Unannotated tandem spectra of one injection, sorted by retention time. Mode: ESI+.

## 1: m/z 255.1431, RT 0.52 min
strong (>30%): 195.114 234.952
medium (5-30%): 98.057 105.033 122.096 124.076 125.071 148.114 156.973 167.119 173.011 174.986 191.026 196.116 198.932 209.006 211.020 216.943 227.019 235.949 236.951 238.119 252.961
weak (<5%): 70.066 84.082 95.050 123.043 126.053 145.019 148.071 164.109 166.119 187.030 189.044 197.015 237.163

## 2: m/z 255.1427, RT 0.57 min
strong (>30%): 195.114 234.952
medium (5-30%): 98.061 125.072 148.111 167.119 174.986 189.044 196.117 215.023 216.942 235.952 238.122 252.961
weak (<5%): 70.062 84.959 95.061 105.034 124.077 150.090 164.107 177.104 187.027 189.006 191.122 198.928 210.120 213.008 217.040 236.948

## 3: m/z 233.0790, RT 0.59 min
strong (>30%): 74.062 84.083 84.961 86.096 97.065 105.034 130.088 147.029 158.927 161.013 179.002 185.050 197.012 198.932 203.061 207.053 215.064 215.089 216.941 233.081
medium (5-30%): 111.044 116.984 124.990 179.064 215.027 231.089

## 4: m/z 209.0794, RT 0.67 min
strong (>30%): 105.035 149.060 174.985
medium (5-30%): 77.039 84.960 95.050 98.062 106.065 115.005 120.954 122.095 123.044 124.992 136.077 138.965 140.984 144.046 148.041 156.976 158.973 159.032 162.056 164.109 175.986 176.986 183.034 184.970 187.028 194.995 197.013 205.040 207.116 207.155
weak (<5%): 107.085 121.068 137.025

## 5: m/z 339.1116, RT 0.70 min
strong (>30%): 337.106
medium (5-30%): 105.035 163.076 187.025 215.063 217.040 219.058 239.024 258.963 276.970 308.904
weak (<5%): 122.060 123.040 139.079 157.087 175.030 191.061 217.010 231.054 233.969 242.015 253.005 277.018 337.222 339.109

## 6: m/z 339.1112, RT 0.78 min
strong (>30%): 337.106
medium (5-30%): 105.034 163.077 187.037 197.014 215.061 224.002 257.031 258.965 275.046 290.896 310.109 328.115
weak (<5%): 177.046 198.993 203.063 205.044 215.021 225.020 233.071 239.019 242.013 245.028 276.968 285.067 337.204 339.112

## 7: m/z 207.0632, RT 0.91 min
strong (>30%): 84.960 105.035 118.065 174.986 184.970
medium (5-30%): 91.053 95.049 98.986 102.978 107.076 116.996 118.046 120.952 127.055 130.065 132.082 135.008 138.965 143.074 144.080 144.994 146.059 147.037 147.067 149.059 153.020 156.976 158.990 162.092 176.982 177.042 179.001 197.013 201.048

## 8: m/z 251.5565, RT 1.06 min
strong (>30%): 234.952
medium (5-30%): 123.046 128.988 139.040 185.047 197.013 198.932 203.060 215.023 216.939 227.023 235.951 245.034 247.050
weak (<5%): 110.975 134.996 137.060 139.087 146.998 167.035 174.986 184.013 188.974 191.004 200.948 209.011 221.069 229.039

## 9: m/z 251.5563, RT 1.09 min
strong (>30%): 234.952
medium (5-30%): 98.975 139.040 185.049 197.009 198.930 203.060 209.014 211.030 215.022 216.942 227.025 229.041 235.954 245.035
weak (<5%): 84.960 95.048 110.974 128.985 132.082 146.996 148.076 151.005 165.994 187.025 199.034 200.944 202.016 203.020 219.019 230.929 233.126 236.956 247.051

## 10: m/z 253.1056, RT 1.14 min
strong (>30%): 234.952
medium (5-30%): 139.039 174.986 198.931 203.061 216.943 227.020 235.951 247.047
weak (<5%): 98.974 110.974 120.079 139.007 156.977 167.039 169.017 177.044 185.053 191.005 209.010 215.024 221.071 229.038 236.948 245.032

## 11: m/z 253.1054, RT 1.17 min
strong (>30%): 234.953
medium (5-30%): 105.034 139.039 167.040 174.983 185.052 198.932 203.060 216.940 221.071 227.023 235.952 236.949
weak (<5%): 123.044 169.019 182.993 183.036 187.029 209.013 211.028 215.020 229.039 245.035 247.048 251.129

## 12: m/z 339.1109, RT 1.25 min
strong (>30%): 337.106
medium (5-30%): 105.032 139.041 181.084 229.043 247.052 258.964 276.976 339.115
weak (<5%): 161.010 163.068 181.049 185.049 198.996 203.060 231.054 245.031 308.907 326.918

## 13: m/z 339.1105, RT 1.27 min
strong (>30%): 337.105
medium (5-30%): 105.033 139.039 149.060 163.074 181.043 213.040 215.027 229.039 233.967 247.048 258.961 290.900 308.910 339.112
weak (<5%): 123.045 167.040 197.010 203.068 207.060 223.066 235.044 241.016 243.053 251.059 269.072 331.005

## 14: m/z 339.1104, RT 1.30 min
strong (>30%): 337.104
medium (5-30%): 105.033 139.040 215.025 247.045 258.964 339.112
weak (<5%): 163.077 165.019 181.050 187.029 195.025 198.018 203.055 228.066 229.036 230.931 260.954 276.976 303.049 308.911

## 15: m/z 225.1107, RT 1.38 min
strong (>30%): 174.987 184.970
medium (5-30%): 84.960 105.034 111.081 120.954 123.044 126.056 134.098 138.963 139.041 155.002 156.972 158.989 166.959 179.003 193.001 194.995 197.014 201.002 201.043 202.981 207.100 215.024 223.095 225.110
weak (<5%): 93.070 124.044

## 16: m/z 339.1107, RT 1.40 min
strong (>30%): 337.106
medium (5-30%): 105.032 139.041 163.075 198.996 258.964
weak (<5%): 145.026 165.057 179.006 197.017 216.031 229.038 245.069 247.045 253.038 253.070 303.049 309.899 339.112

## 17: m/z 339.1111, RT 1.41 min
strong (>30%): 337.106
medium (5-30%): 105.034 139.041 163.077 198.999 217.007 258.963
weak (<5%): 197.011 213.046 247.016 252.917 293.180 313.928 337.207

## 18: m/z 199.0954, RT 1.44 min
strong (>30%): 156.975 174.983 176.982
medium (5-30%): 81.070 95.050 97.007 105.036 106.993 107.047 120.953 125.002 138.952 138.965 140.960 155.990 158.972 174.002 175.979 179.002 192.984 194.991 197.014

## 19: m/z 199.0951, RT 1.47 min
strong (>30%): 174.984 176.981
medium (5-30%): 78.998 105.033 106.992 125.004 134.096 138.962 140.959 155.992 156.975 158.971 175.979 192.986 194.992
weak (<5%): 106.036 120.955 197.011

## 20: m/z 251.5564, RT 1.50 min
strong (>30%): 139.039 234.951
medium (5-30%): 98.976 110.975 123.044 128.987 140.042 146.998 147.046 147.984 162.056 163.009 165.994 174.029 183.030 184.007 191.004 197.015 198.930 200.948 202.014 209.014 215.025 216.942 227.022 228.029 235.951 245.033
weak (<5%): 105.035 165.011 179.004 199.931 201.008 211.024 238.038 246.033

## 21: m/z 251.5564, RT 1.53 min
strong (>30%): 139.039 227.024 234.952
medium (5-30%): 110.974 123.044 128.986 140.045 146.999 147.044 150.028 151.036 165.018 165.993 166.999 174.985 181.019 181.054 184.005 191.002 198.932 201.009 202.016 209.010 215.024 216.943 235.949 236.949 245.033
weak (<5%): 93.029 98.976 111.045 147.980 153.054 179.002 184.972 197.013

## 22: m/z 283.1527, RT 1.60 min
strong (>30%): 223.096 283.154
medium (5-30%): 98.978 105.035 134.997 139.040 155.037 174.027 185.050 197.050 199.028 210.044 215.024 215.058 217.070 221.048 225.109 234.952 239.059 241.042 245.034 252.971 253.151 254.031 256.046 257.069 259.049 265.148 275.081 281.135
weak (<5%): 116.997 197.017 199.067 200.983 233.073 237.004

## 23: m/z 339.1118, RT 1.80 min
strong (>30%): 337.106
medium (5-30%): 105.033 163.075 181.050 258.965 277.030 305.028 323.035
weak (<5%): 84.960 195.092 215.020 217.039 221.079 235.052 296.922 308.910 310.917 337.192 339.112

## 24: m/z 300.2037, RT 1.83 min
strong (>30%): 137.060
medium (5-30%): 89.060 105.031 133.084 174.984 179.040 181.061 194.908 212.920 213.045 213.092 215.023 215.061 217.038 219.017 230.934 231.051 237.037 237.086 238.042 239.034 241.039 243.053 248.940 255.047 259.052 266.955 275.038 281.028

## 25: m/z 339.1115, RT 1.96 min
strong (>30%): 337.105
medium (5-30%): 137.060 163.074 198.998 217.039 235.051 258.963 261.030 277.031 308.909 323.046 339.112
weak (<5%): 197.011 215.025 216.027 237.035 243.019 270.923 281.139 290.896 305.023 337.055

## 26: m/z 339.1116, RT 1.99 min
strong (>30%): 337.104
medium (5-30%): 105.034 163.078 198.997 235.048 258.964 277.032 305.028 308.907
weak (<5%): 137.062 181.050 185.084 197.012 199.026 221.066 252.913 255.053 276.976 296.912

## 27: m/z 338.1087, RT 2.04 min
strong (>30%): 258.966 294.918 312.931 338.110
medium (5-30%): 105.035 137.062 197.014 215.023 217.041 235.054 259.054 261.025 276.899 276.977 283.086 290.899 331.217

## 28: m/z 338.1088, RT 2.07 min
strong (>30%): 215.025 258.965 259.051 294.919 312.931 338.109
medium (5-30%): 93.068 137.060 185.080 197.011 276.974 285.068 308.909

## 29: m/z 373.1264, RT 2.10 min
strong (>30%): 149.060 354.883
medium (5-30%): 105.034 150.061 185.081 213.161 227.060 235.053 336.860
weak (<5%): 181.052 217.045 247.934 255.043

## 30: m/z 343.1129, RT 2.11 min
strong (>30%): 105.034 153.055 163.077 185.080
medium (5-30%): 110.976 125.060 137.059 139.038 154.065 163.046 164.082 181.017 181.055 198.996 199.027 203.062 211.063 217.040 221.069 235.047 241.041 257.070 259.047 319.006 341.113 341.159

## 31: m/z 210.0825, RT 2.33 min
strong (>30%): 105.033 174.985
medium (5-30%): 84.959 95.048 133.980 138.963 142.984 149.060 156.976 158.970 158.991 166.965 176.980 181.046 184.968 186.963 188.975 193.003 193.136

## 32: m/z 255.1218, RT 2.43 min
strong (>30%): 191.153 219.150 234.952 237.161 252.961
medium (5-30%): 84.961 108.068 109.075 121.077 135.094 149.106 167.069 174.986 177.006 181.052 192.156 198.932 216.943 220.157 231.052 235.953 236.950 248.941
weak (<5%): 91.052 105.036 107.059 153.056 158.935 177.029 179.002 193.104 194.951 197.014 209.171 238.174 239.050

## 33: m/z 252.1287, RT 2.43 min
strong (>30%): 219.150 234.952
medium (5-30%): 107.060 108.069 121.075 126.081 159.028 174.987 179.003 191.155 198.930 215.023 216.938 230.934 235.954 236.952 237.161 252.130

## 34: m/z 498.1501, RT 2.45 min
strong (>30%): 185.081
medium (5-30%): 153.055 154.062 170.057 186.085 197.082 209.080 227.091 237.027 251.126 259.069 268.075 281.134 283.153 313.063 317.084 403.093
weak (<5%): 97.029 115.038 158.998 167.068 219.016 229.069 239.089 241.142 252.130 267.123 275.072 277.105 279.122 281.102 318.088 337.106 351.107 369.121 471.113

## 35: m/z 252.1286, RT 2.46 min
strong (>30%): 219.150 234.952 237.160
medium (5-30%): 91.054 98.975 105.034 107.062 108.070 121.072 173.016 181.050 189.044 191.157 197.013 198.933 216.940 220.153 234.149 235.949 252.131
weak (<5%): 159.032 192.079

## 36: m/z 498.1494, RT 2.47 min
strong (>30%): 185.081
medium (5-30%): 115.039 153.055 154.063 167.070 186.085 197.080 209.082 227.091 251.126 259.067 268.070 281.102 281.138 283.152 301.060 317.084 403.093 471.109
weak (<5%): 85.027 133.050 170.057 177.007 194.057 219.017 223.055 232.063 237.027 251.091 267.118 277.072 277.103 283.118 313.060 337.104 385.084

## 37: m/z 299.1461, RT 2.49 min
strong (>30%): 98.976 153.056 154.062 185.081 299.147
medium (5-30%): 110.975 124.992 125.060 128.988 143.002 146.997 158.998 161.013 165.010 167.071 169.049 170.056 177.008 183.066 184.071 185.010 186.083 195.063 201.009 203.022 211.056 219.019 223.053 237.031 259.052 277.062 281.136 286.034 291.040 297.133 297.171

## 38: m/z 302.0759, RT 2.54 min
strong (>30%): 98.976 125.060 153.055 154.062 170.057 185.081
medium (5-30%): 97.028 110.975 116.987 124.990 128.986 140.984 143.004 146.996 158.998 161.012 165.007 167.072 169.050 177.006 181.049 183.063 184.072 189.008 199.065 211.061 217.075 219.020 223.057 233.064 237.029 243.053 261.063 277.060 286.040 298.037

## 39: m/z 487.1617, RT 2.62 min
strong (>30%): 209.079 301.073
medium (5-30%): 302.076 303.071
weak (<5%): 210.082 226.026 241.141 299.145

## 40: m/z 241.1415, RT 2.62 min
strong (>30%): 110.975 126.055 128.986 146.997 199.064 217.075 241.141
medium (5-30%): 74.931 76.928 97.027 98.975 99.042 105.032 109.028 110.084 116.988 127.038 135.078 137.061 143.002 146.951 153.023 161.100 163.074 165.007 171.033 181.055 182.974 184.171 187.029 197.047 201.004 207.035 215.058 225.044 239.177

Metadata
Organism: Homo sapiens
Instrument: impact
Method: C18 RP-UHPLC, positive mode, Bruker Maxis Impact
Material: Urine
Data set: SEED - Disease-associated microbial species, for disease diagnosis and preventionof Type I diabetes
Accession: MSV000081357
